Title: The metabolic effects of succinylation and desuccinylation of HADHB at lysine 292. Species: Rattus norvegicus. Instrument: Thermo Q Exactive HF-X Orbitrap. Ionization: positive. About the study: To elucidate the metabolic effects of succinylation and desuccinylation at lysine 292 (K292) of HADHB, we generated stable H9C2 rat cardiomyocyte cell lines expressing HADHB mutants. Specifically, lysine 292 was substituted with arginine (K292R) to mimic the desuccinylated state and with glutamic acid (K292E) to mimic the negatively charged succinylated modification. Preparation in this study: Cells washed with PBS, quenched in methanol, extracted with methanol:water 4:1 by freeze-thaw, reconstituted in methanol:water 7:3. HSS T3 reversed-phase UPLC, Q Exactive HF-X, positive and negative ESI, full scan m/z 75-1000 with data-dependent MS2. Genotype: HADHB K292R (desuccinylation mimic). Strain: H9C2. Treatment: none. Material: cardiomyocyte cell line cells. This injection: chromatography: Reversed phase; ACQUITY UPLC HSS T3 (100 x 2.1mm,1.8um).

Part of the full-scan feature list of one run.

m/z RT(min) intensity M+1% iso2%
186.9952 0.67 9.4e8 4 1
104.9928 0.67 9.1e8 2 1
448.9757 0.67 3.8e7 9 8
202.9692 0.67 3.8e7 5 -
301.1418 0.67 3.1e7 19 -
96.0425 0.67 1.7e7 - -
120.9662 0.67 1.1e7 - -
328.9370 0.68 1.0e8 - -
146.1653 0.68 7.6e7 8 -
164.9296 0.70 4.0e8 - -
142.9482 0.70 3.6e8 - -
246.9331 0.70 1.2e8 - -
158.9220 0.70 1.2e7 - -
408.9585 0.70 1.1e7 - -
183.9750 0.70 1.0e7 - -
244.9538 0.71 9.8e7 - -
222.8890 0.71 6.4e7 - -
246.9512 0.71 3.0e7 - -
180.9039 0.71 2.5e7 - -
302.9112 0.71 2.5e7 - -
224.8850 0.71 2.1e7 - -
302.8292 0.71 1.9e7 - -
244.8715 0.71 1.8e7 - -
320.8655 0.71 1.7e7 - -
282.9092 0.71 1.6e7 - -
400.8064 0.71 1.6e7 - -
304.9104 0.71 1.6e7 - -
326.9574 0.71 1.5e7 - -
304.8252 0.71 1.1e7 - -
220.9090 0.72 8.4e7 - -
222.9068 0.72 5.5e7 - -
280.8466 0.72 5.4e7 - -
162.9511 0.72 4.6e7 - -
282.8448 0.72 3.2e7 - -
258.8644 0.72 2.9e7 - -
398.7592 0.72 1.9e7 - -
456.7159 0.72 1.9e7 - -
458.7157 0.72 1.4e7 - -
200.9063 0.72 1.4e7 - -
80.9484 0.73 3.6e8 - -
278.8688 0.73 4.7e7 - -
280.8642 0.73 4.6e7 - -
338.8251 0.73 2.9e7 - -
336.8251 0.73 2.8e7 - -
396.7842 0.73 2.3e7 - -
394.7858 0.73 1.9e7 - -
514.6789 0.73 1.7e7 - -
282.8632 0.73 1.4e7 - -
574.6354 0.73 1.3e7 - -
340.8223 0.73 1.3e7 - -
512.6977 0.73 1.2e7 - -
398.7823 0.73 1.2e7 - -
632.5954 0.73 1.1e7 - -
82.9453 0.74 1.4e8 - -
256.8198 0.74 1.1e8 - -
138.9067 0.74 1.0e8 - -
254.8234 0.74 9.4e7 - -
196.8655 0.74 9.0e7 - -
198.8624 0.74 8.6e7 - -
96.9224 0.74 7.0e7 - -
314.7801 0.74 6.7e7 - -
140.9035 0.74 6.5e7 - -
258.8174 0.74 5.4e7 - -
372.7370 0.74 4.8e7 - -
316.7772 0.74 4.4e7 - -
312.7813 0.74 4.1e7 - -
374.7343 0.74 3.9e7 - -
430.6961 0.74 3.5e7 - -
432.6941 0.74 3.2e7 - -
272.7948 0.74 2.9e7 - -
200.8587 0.74 2.8e7 - -
370.7401 0.74 2.6e7 - -
98.9194 0.74 2.6e7 - -
270.7971 0.74 2.3e7 - -
490.6516 0.74 2.3e7 - -
488.6563 0.74 2.0e7 - -
454.7397 0.74 1.9e7 - -
330.7536 0.74 1.8e7 - -
214.8356 0.74 1.7e7 - -
388.7103 0.74 1.7e7 - -
274.7921 0.74 1.7e7 - -
376.7322 0.74 1.6e7 - -
434.6915 0.74 1.6e7 - -
212.8392 0.74 1.6e7 - -
428.6980 0.74 1.5e7 - -
332.7513 0.74 1.4e7 - -
318.7735 0.74 1.4e7 - -
390.7086 0.74 1.4e7 - -
548.6123 0.74 1.4e7 - -
236.8829 0.74 1.3e7 - -
492.6471 0.74 1.3e7 - -
260.8156 0.74 1.3e7 - -
448.6689 0.74 1.3e7 - -
446.6719 0.74 1.2e7 - -
328.7569 0.74 1.2e7 - -
112.8960 0.74 1.1e7 - -
546.6138 0.74 1.1e7 - -
142.9005 0.74 1.1e7 - -
238.8810 0.74 1.0e7 - -
516.6751 0.74 1.0e7 - -
261.0873 0.76 1.7e8 9 4
283.0700 0.76 4.6e7 8 -
164.0293 0.76 1.9e7 - -
277.0629 0.76 1.2e7 - -
606.5702 0.76 1.2e7 - -
104.1075 0.77 1.2e8 5 -
137.0711 0.77 6.1e7 - -
203.0522 0.77 3.2e7 - -
316.8222 0.77 1.4e7 - -
318.8205 0.77 1.3e7 - -
376.7787 0.77 1.1e7 - -
132.0772 0.78 8.7e8 4 1
116.0707 0.78 2.7e8 6 -
406.1320 0.78 2.7e7 - -
308.0900 0.78 2.6e7 - -
138.0523 0.78 2.0e7 - -
114.0665 0.78 1.8e7 - -
192.0239 0.78 1.6e7 - -
118.0866 0.79 8.5e7 5 -
154.0587 0.79 5.6e7 - -
330.0734 0.79 3.7e7 - -
153.0771 0.79 3.4e7 - -
136.0481 0.79 2.1e7 - -
352.0552 0.79 1.9e7 - -
374.0380 0.79 1.8e7 - -
86.0969 0.79 1.4e7 - -
160.0344 0.79 1.3e7 - -
174.0142 0.81 1.8e7 - -
162.0504 0.81 1.7e7 - -
176.0659 0.81 1.2e7 - -
220.9090 0.82 6.6e7 3 65
162.9511 0.82 4.9e7 - -
278.8687 0.82 2.8e7 - -
139.1462 0.82 2.3e7 - -
146.0186 0.82 1.9e7 - -
164.9472 0.82 1.7e7 - -
336.8253 0.82 1.3e7 - -
104.9928 0.83 4.1e8 2 -
186.9956 0.83 1.0e8 5 -
268.9979 0.83 3.6e7 6 -
280.8644 0.83 2.7e7 - -
120.9663 0.83 1.1e7 - -
135.0029 0.84 5.9e7 3 -
105.0425 0.86 4.9e7 5 -
121.9745 0.86 2.0e7 - -
158.1655 0.87 1.1e7 - -
185.1148 0.92 7.1e7 10 -
227.1259 0.92 1.8e7 13 -
83.0609 0.93 1.3e7 - -
146.1655 0.94 2.1e8 8 -
261.0873 0.94 1.4e8 9 3
206.0549 0.94 6.0e7 6 -
129.1387 0.94 5.3e7 8 -
148.0038 0.94 4.2e7 - -
110.0205 0.94 2.9e7 - -
169.9861 0.94 2.4e7 - -
94.0457 0.94 1.9e7 - -
169.0585 0.94 1.7e7 - -
197.0005 0.94 1.6e7 - -
229.0991 0.94 1.6e7 31 -
104.0710 0.94 1.5e7 - -
111.0208 0.94 1.2e7 - -
132.0772 0.96 6.7e8 5 1
116.0709 0.96 2.3e8 6 -
239.1054 0.96 2.0e8 9 3
120.0658 0.96 1.2e8 4 5
184.0729 0.96 8.5e7 - -
90.0554 0.96 6.9e7 4 -
147.0765 0.96 4.6e7 - -
112.1125 0.96 3.8e7 8 -
114.0664 0.96 3.4e7 4 -
84.0812 0.96 1.7e7 - -
84.0447 0.96 1.7e7 - -
76.0400 0.96 1.6e7 - -
106.0499 0.96 1.4e7 - -
148.0608 0.97 1.0e8 5 -
126.0219 0.97 2.1e7 - -
265.1119 0.97 1.3e7 - -
203.2232 0.97 1.1e7 - -
83.0610 0.98 4.7e7 5 -
75.0446 0.98 1.1e7 6 -
98.9845 0.99 4.0e8 - -
140.0110 0.99 5.3e7 2 -
262.9061 0.99 3.2e7 - -
382.8658 0.99 1.8e7 - -
89.0714 1.03 1.3e7 - -
118.0866 1.10 1.2e8 6 -
163.0393 1.10 2.3e7 - -
88.0763 1.10 1.9e7 - -
89.0239 1.10 1.3e7 - -
162.0759 1.11 1.4e7 - -
127.0393 1.11 1.1e7 8 -
145.0497 1.11 1.1e7 - -
175.0588 1.12 1.7e7 - -
120.9663 1.12 1.6e7 - -
103.0393 1.13 4.9e7 - -
352.0552 1.13 1.2e7 - -
153.0770 1.15 7.5e8 4 5
150.0585 1.15 2.3e8 6 5
136.0510 1.15 1.2e8 4 4
171.1495 1.15 7.6e7 10 -
330.0735 1.15 6.9e7 12 4
133.0316 1.15 4.1e7 - -
107.0721 1.15 3.5e7 - -
204.0625 1.15 2.0e7 - -
219.0406 1.15 1.7e7 - -
182.0812 1.16 8.5e8 9 1
308.0902 1.16 5.3e8 12 4
136.0757 1.16 1.6e8 8 -
165.0547 1.16 1.3e8 11 -
307.0824 1.16 8.9e7 25 -
123.0443 1.16 7.4e7 9 -
130.0501 1.16 7.0e7 4 -
348.0688 1.16 4.4e7 - -
613.1593 1.16 4.0e7 27 -
664.1151 1.16 3.7e7 35 -
95.0494 1.16 3.7e7 - -
119.0491 1.16 3.5e7 - -
428.0365 1.16 3.4e7 11 -
91.0546 1.16 2.8e7 - -
136.0621 1.16 2.7e7 - -
147.0441 1.16 2.4e7 - -
148.0423 1.16 2.3e7 - -
332.5626 1.16 1.5e7 - -
153.0344 1.17 9.0e8 8 -
86.0969 1.17 6.8e8 6 -
170.0612 1.17 6.5e8 9 -
125.0397 1.17 3.8e8 8 -
97.0453 1.17 4.9e7 - -
124.0554 1.17 1.8e7 - -
163.1232 1.17 1.4e7 - -
132.1017 1.18 2.4e9 7 -
194.0611 1.18 1.3e7 - -
156.1384 1.20 2.8e7 - -
139.1460 1.21 2.3e9 7 -
93.1408 1.21 6.4e8 6 -
138.1395 1.21 4.0e7 - -
132.1139 1.21 2.0e7 - -
133.0991 1.21 1.1e7 - -
83.0610 1.22 4.2e7 - -
132.0927 1.23 2.1e7 - -
142.9482 1.23 1.6e7 - -
218.1384 1.25 4.3e7 10 -
137.0461 1.25 1.1e7 - -
613.1586 1.28 1.3e7 29 -
84.0812 1.28 1.2e7 - -
307.0824 1.30 6.4e7 25 -
83.0610 1.30 5.9e7 - -
80.0500 1.31 1.2e7 - -
182.0811 1.32 1.4e8 - -
136.0756 1.32 2.7e7 8 -
165.0549 1.32 2.4e7 - -
155.9740 1.32 1.4e7 - -
123.0446 1.32 1.3e7 - -
183.0812 1.32 1.1e7 - -
123.0553 1.36 1.4e8 5 -
192.7885 1.36 2.9e7 35 -
86.0605 1.36 1.2e7 - -
226.6290 1.37 2.7e7 4 -
226.1226 1.37 1.1e7 - -
176.0375 1.37 1.1e7 - -
140.0109 1.40 1.8e7 - -
83.0610 1.41 7.2e7 - -
173.0786 1.46 1.3e7 6 -
84.0812 1.46 1.3e7 - -
162.0582 1.46 1.2e7 8 -
83.0610 1.48 7.7e7 - -
367.1496 1.51 3.0e7 21 4
268.1049 1.52 3.6e7 12 -
84.0812 1.56 1.2e7 - -
149.0230 1.57 3.2e7 - -
185.1148 1.57 2.2e7 10 -
279.1589 1.58 1.9e7 20 -
102.1154 1.64 1.5e7 - -
186.0341 1.67 1.0e7 8 -
83.0610 1.71 8.2e7 - -
88.0763 1.72 1.8e7 - -
102.0555 1.74 3.6e7 6 28
138.0914 1.74 1.0e7 11 -
166.0862 1.77 1.7e9 9 1
120.0809 1.77 8.7e8 9 -
103.0545 1.77 1.1e8 9 -
95.0496 1.77 2.3e7 6 -
118.0652 1.77 2.1e7 9 -
107.0494 1.77 2.0e7 9 -
131.0493 1.77 1.7e7 13 -
91.0548 1.77 1.3e7 10 -
188.0684 1.77 1.1e7 12 -
149.0600 1.78 1.5e7 7 -
122.0967 1.78 1.4e7 10 -
197.0005 1.82 4.2e7 8 -
100.0760 1.97 2.5e7 5 -
83.0610 1.98 9.9e7 - -
195.1232 2.04 1.4e7 8 -
220.1180 2.06 2.8e8 10 1
242.1001 2.06 4.6e7 9 -
217.1045 2.06 2.9e7 9 -
232.1541 2.07 1.1e7 - -
84.0812 2.09 1.2e7 - -
187.1443 2.21 8.0e7 9 -
88.0763 2.21 1.6e7 - -
265.1696 2.21 1.0e7 26 -
210.1286 2.25 1.0e9 13 1
192.0954 2.25 5.4e8 - -
193.1012 2.25 2.8e8 11 1
191.0890 2.25 1.3e8 - -
209.1224 2.25 8.6e7 - -
150.0852 2.25 3.7e7 - -
148.1055 2.25 2.1e7 - -
122.0903 2.25 2.1e7 - -
151.0912 2.25 1.5e7 - -
163.1165 2.25 1.5e7 - -
164.1232 2.25 1.4e7 10 -
419.2476 2.25 1.1e7 29 -
136.1059 2.25 1.0e7 - -
149.0786 2.25 1.0e7 - -
232.1103 2.27 1.6e7 15 -
84.0812 2.27 1.1e7 - -
205.0974 2.28 5.5e8 12 1
188.0709 2.28 4.4e8 12 1
146.0603 2.28 3.2e7 10 -
144.0806 2.28 2.1e7 - -
159.0920 2.28 1.7e7 13 -
132.0813 2.28 1.2e7 - -
566.8859 2.33 5.4e7 - -
567.0886 2.33 4.6e7 - -
566.6901 2.33 3.9e7 12 -
146.1172 2.33 3.3e7 10 -
708.3555 2.33 2.7e7 50 -
567.2914 2.33 2.4e7 - -
708.1122 2.33 1.9e7 118 -
567.4874 2.33 1.1e7 - -
83.0610 2.35 1.2e8 - -
200.0467 2.37 9.6e8 10 33
154.0421 2.37 2.8e8 8 33
176.0740 2.37 2.9e7 7 4
118.0652 2.37 2.8e7 - -
239.1491 2.38 1.7e7 10 -
261.1304 2.38 1.4e7 11 -
119.0730 2.38 1.4e7 - -
154.9904 2.42 1.3e7 - -
300.2021 2.63 1.2e7 13 -
305.1564 2.64 4.5e7 29 -
180.1021 2.64 1.7e7 13 -
298.0966 2.68 2.4e8 14 4
290.1509 2.68 5.7e7 35 -
136.0619 2.68 3.4e7 5 -
379.2167 2.68 2.3e7 63 -
114.0914 2.72 9.6e7 6 -
130.1592 2.77 4.8e7 8 -
341.4047 2.77 1.1e7 - -
710.2200 2.80 3.9e7 - -
431.7106 2.80 1.9e7 38 -
709.6522 2.80 1.6e7 - -
710.5041 2.80 1.2e7 - -
552.5083 2.80 1.2e7 - -
621.3171 2.82 8.3e7 - -
621.4452 2.82 7.9e7 - -
621.5723 2.82 6.0e7 - -
709.9359 2.82 4.8e7 - -
710.0781 2.82 4.7e7 - -
709.7938 2.82 3.7e7 9 -
621.1928 2.83 6.3e7 62 -
621.8215 2.83 2.3e7 - -
828.2624 2.83 1.2e7 - -
621.9464 2.83 1.0e7 - -
621.0666 2.84 2.5e7 - -
710.3622 2.84 2.4e7 - -
344.2279 2.84 1.8e7 15 -
828.0840 2.86 1.2e7 - -
552.3973 2.87 1.3e7 - -
312.1643 2.87 1.1e7 36 -
198.0973 2.88 4.9e8 5 -
195.0880 2.88 2.0e8 9 8
431.4260 2.89 5.4e7 - -
538.7799 2.89 2.9e7 35 -
538.5314 2.89 2.8e7 66 -
431.6280 2.89 2.4e7 - -
431.2244 2.91 7.3e7 - -
431.0270 2.91 6.4e7 6 -
431.8255 2.91 1.2e7 - -
83.0610 2.92 1.2e8 - -
388.2535 3.00 2.2e7 20 3
355.6923 3.04 1.2e7 46 -
434.0303 3.06 3.1e7 - -
542.2870 3.06 1.1e7 - -
433.8278 3.07 2.6e7 6 -
434.2294 3.07 2.0e7 - -
434.4288 3.07 1.1e7 - -
172.1333 3.11 1.4e7 9 -
154.1223 3.12 2.7e7 10 -
327.7298 3.12 1.2e7 36 -
438.7178 3.13 1.3e7 51 -
432.2791 3.16 1.9e7 21 4
338.1963 3.22 2.4e7 38 -
338.4469 3.22 1.9e7 - -
83.0610 3.26 1.1e8 - -
116.1074 3.28 1.0e7 6 -
476.3081 3.29 1.3e7 24 -
83.0610 3.33 1.1e8 - -
